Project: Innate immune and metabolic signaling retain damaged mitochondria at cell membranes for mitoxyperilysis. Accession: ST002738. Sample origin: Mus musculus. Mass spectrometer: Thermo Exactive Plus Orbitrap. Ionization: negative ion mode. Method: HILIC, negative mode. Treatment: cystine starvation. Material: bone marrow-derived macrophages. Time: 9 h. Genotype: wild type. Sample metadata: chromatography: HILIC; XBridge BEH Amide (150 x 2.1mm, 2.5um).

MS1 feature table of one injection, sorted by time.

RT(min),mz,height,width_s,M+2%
10.80,873.5548,2.2e5,15,-
10.80,524.2776,1.9e5,7,-
10.80,795.4988,1.6e5,15,-
10.80,185.1118,1.4e5,139,-
10.80,143.1078,1.2e5,151,-
10.80,797.4953,1.0e5,15,-
10.80,157.0870,8.5e4,159,-
10.80,416.1285,8.4e4,15,-
10.80,171.0664,7.0e4,64,-
10.80,772.5171,6.8e4,34,-
10.80,199.1704,6.4e4,111,-
10.80,845.5606,5.7e4,15,-
10.80,205.1597,4.4e4,128,-
10.80,144.0666,3.8e4,35,-
10.84,164.8395,5.5e5,25,-
10.84,176.0388,3.3e5,20,-
10.84,774.5327,3.1e5,34,10
10.84,500.2779,3.0e5,7,-
10.84,709.5084,2.0e5,12,-
10.84,847.5751,1.4e5,12,22
10.84,723.5237,1.2e5,15,-
10.84,526.2932,1.1e5,15,-
10.84,115.0764,8.3e4,149,-
10.84,285.1260,5.1e4,47,-
10.84,185.1547,4.8e4,101,-
10.84,555.3058,3.9e4,12,-
10.84,645.4515,3.7e4,79,-
10.88,859.5391,1.1e6,12,-
10.88,732.4842,5.7e5,27,-
10.88,790.5544,5.4e5,39,-
10.88,508.3396,3.4e5,15,-
10.88,157.1234,2.9e5,158,-
10.88,616.2935,2.8e5,15,-
10.88,494.2418,2.4e5,10,-
10.88,618.2902,1.6e5,12,-
10.88,746.4998,1.4e5,22,-
10.88,356.0903,1.0e5,47,-
10.88,875.5702,8.6e4,20,-
10.88,819.5423,4.9e4,15,-
10.88,334.1330,4.8e4,12,-
10.88,93.0345,4.6e4,125,-
10.88,346.1442,4.5e4,22,-
10.88,213.1496,3.6e4,130,-
10.88,416.0219,3.5e4,130,-
10.88,141.0922,3.3e4,133,-
10.93,833.5211,8.2e5,12,-
10.93,580.3625,3.9e5,10,-
10.93,75.0084,2.7e5,20,-
10.93,164.0355,2.3e5,25,-
10.93,291.1019,2.3e5,17,-
10.93,571.2895,2.1e5,15,-
10.93,821.5580,1.3e5,17,-
10.93,847.5394,1.2e5,15,-
10.93,275.1036,9.5e4,20,-
10.93,375.2306,6.6e4,10,-
10.93,831.5059,5.5e4,10,-
10.93,98.0611,3.8e4,32,-
10.97,164.8392,9.6e5,17,-
10.97,544.3168,4.5e5,10,-
10.97,344.1828,1.7e5,12,-
10.97,506.3244,1.4e5,10,-
10.97,422.2676,1.2e5,10,-
10.97,398.2662,1.2e5,10,-
10.97,434.2676,1.1e5,10,-
10.97,614.2779,9.9e4,20,-
10.97,849.5548,9.6e4,17,-
10.97,846.5080,3.9e4,44,-
10.97,213.1860,3.8e4,128,-
11.01,542.3375,9.3e5,7,-
11.01,863.5692,8.6e5,17,17
11.01,259.1298,7.0e5,15,-
11.01,807.5060,2.5e5,12,-
11.01,554.3027,1.5e5,7,-
11.01,791.5571,1.1e5,44,-
11.01,706.4689,1.0e5,27,-
11.01,316.0818,9.2e4,27,-
11.01,194.0459,8.8e4,17,-
11.01,229.1193,7.8e4,20,-
11.01,569.2738,6.0e4,17,-
11.01,91.6331,5.7e4,12,-
11.01,821.5219,5.0e4,12,-
11.01,295.1066,3.9e4,12,-
11.01,748.5183,3.8e4,32,-
11.01,176.0717,3.7e4,22,-
11.01,245.1029,3.6e4,15,-
11.01,199.0072,3.5e4,32,-
11.01,243.1238,3.5e4,86,-
11.01,720.4847,3.5e4,22,-
11.01,231.0774,3.3e4,12,-
11.05,309.0914,6.6e5,20,-
11.05,588.2608,3.7e5,10,-
11.05,134.0612,3.2e5,12,-
11.05,734.5010,2.2e5,35,-
11.05,590.2576,2.1e5,10,-
11.05,233.1546,1.8e5,296,-
11.05,408.2519,1.7e5,10,-
11.05,404.1861,1.6e5,12,-
11.05,492.3449,1.1e5,10,-
11.05,165.0782,9.9e4,25,-
11.05,342.2002,6.7e4,108,-
11.05,763.5371,6.3e4,32,-
11.05,124.9914,6.3e4,79,-
11.05,802.5639,5.8e4,37,-
11.05,293.0545,5.4e4,27,-
11.05,345.0682,5.4e4,34,-
11.05,409.0920,4.2e4,17,-
11.05,204.0335,4.0e4,30,-
11.05,659.5143,3.9e4,20,-
11.05,140.9831,3.4e4,128,-
11.05,816.5799,3.3e4,49,-
11.05,254.0435,3.1e4,20,-
11.05,437.2672,3.1e4,88,-
11.09,360.1599,6.8e5,15,-
11.09,528.2856,6.5e5,10,28
11.09,396.1365,4.1e5,15,34
11.09,135.0452,1.6e5,39,-
11.09,538.2670,1.3e5,10,-
11.09,450.2627,1.3e5,10,-
11.09,112.0153,9.0e4,15,-
11.09,287.0551,6.0e4,27,-
11.09,284.2674,6.0e4,145,-
11.09,896.5910,5.8e4,10,-
11.09,177.0228,4.1e4,59,-
11.09,216.1241,4.0e4,59,-
11.09,184.0979,3.7e4,49,-
11.09,265.0373,3.4e4,52,-
11.09,152.0023,3.1e4,84,-
11.13,199.8051,9.4e5,10,-
11.13,161.8424,8.6e5,10,-
11.13,518.3191,5.7e5,7,-
11.13,159.8452,5.1e5,10,-
11.13,166.8350,3.8e5,52,-
11.13,516.2860,2.9e5,10,-
11.13,466.3299,2.6e5,7,-
11.13,438.1705,2.3e5,15,-
11.13,279.1115,2.1e5,15,-
11.13,277.1192,2.0e5,15,-
11.13,466.2937,1.9e5,10,-
11.13,153.8687,9.5e4,7,-
11.13,281.1085,9.1e4,7,-
11.13,199.1340,3.9e4,142,-
11.17,464.3145,1.1e6,12,-
11.17,394.1442,2.7e5,12,-
11.17,430.1209,2.3e5,10,37
11.17,514.3065,1.8e5,10,-
11.17,163.0402,1.7e5,39,-
11.17,476.2780,7.1e4,17,-
11.17,222.0770,6.2e4,15,-
11.17,376.2241,5.1e4,42,-
11.17,367.1333,4.8e4,35,-
11.17,391.0911,4.8e4,17,-
11.17,409.2361,4.3e4,64,-
11.17,301.0515,4.0e4,174,-
11.17,213.0171,3.9e4,30,-
11.21,502.2701,6.9e5,10,33
11.21,353.1177,4.5e5,12,-
11.21,390.1703,2.3e5,12,-
11.21,201.0549,2.2e5,22,-
11.21,465.1811,1.9e5,12,-
11.21,389.0944,1.6e5,12,-
11.21,188.0928,1.4e5,10,-
11.21,501.1575,1.4e5,12,-
11.21,431.1970,1.1e5,12,-
11.21,426.1469,1.0e5,10,-
11.21,467.1735,6.2e4,10,-
11.21,278.9747,6.1e4,52,-
11.21,203.0518,5.8e4,32,-
11.21,379.1332,5.5e4,15,-
11.21,127.0765,5.5e4,173,-
11.21,292.1222,5.2e4,44,-
11.21,222.9906,3.9e4,52,-
11.21,173.0456,3.5e4,30,-
11.21,261.0548,3.5e4,17,-
11.21,300.9678,3.3e4,47,-
11.25,582.3781,2.1e5,10,-
11.25,450.2987,1.1e5,10,-
11.25,568.2687,7.7e4,20,-
11.25,220.0648,6.4e4,20,-
11.25,570.2843,4.4e4,15,-
11.25,251.0783,3.2e4,25,-
11.29,556.3182,7.3e5,10,30
11.29,295.0758,6.1e4,25,-
11.29,487.2229,5.7e4,12,-
11.29,358.1983,4.5e4,15,-
11.29,469.1414,3.2e4,111,-
11.34,643.2901,2.0e5,10,-
11.34,645.3062,1.7e5,10,-
11.34,451.1653,1.6e5,10,-
11.34,276.9778,1.6e5,49,-
11.34,623.3222,1.5e5,12,-
11.34,281.0889,1.5e5,32,-
11.34,487.1420,5.8e4,10,-
11.34,246.1167,5.0e4,37,-
11.34,275.9814,4.4e4,44,-
11.38,448.3067,5.9e5,12,-
11.38,522.2831,4.1e5,34,-
11.38,542.3374,3.3e5,10,-
11.38,554.3467,2.5e5,10,-
11.38,241.1192,1.6e5,15,-
11.38,417.1812,1.5e5,12,-
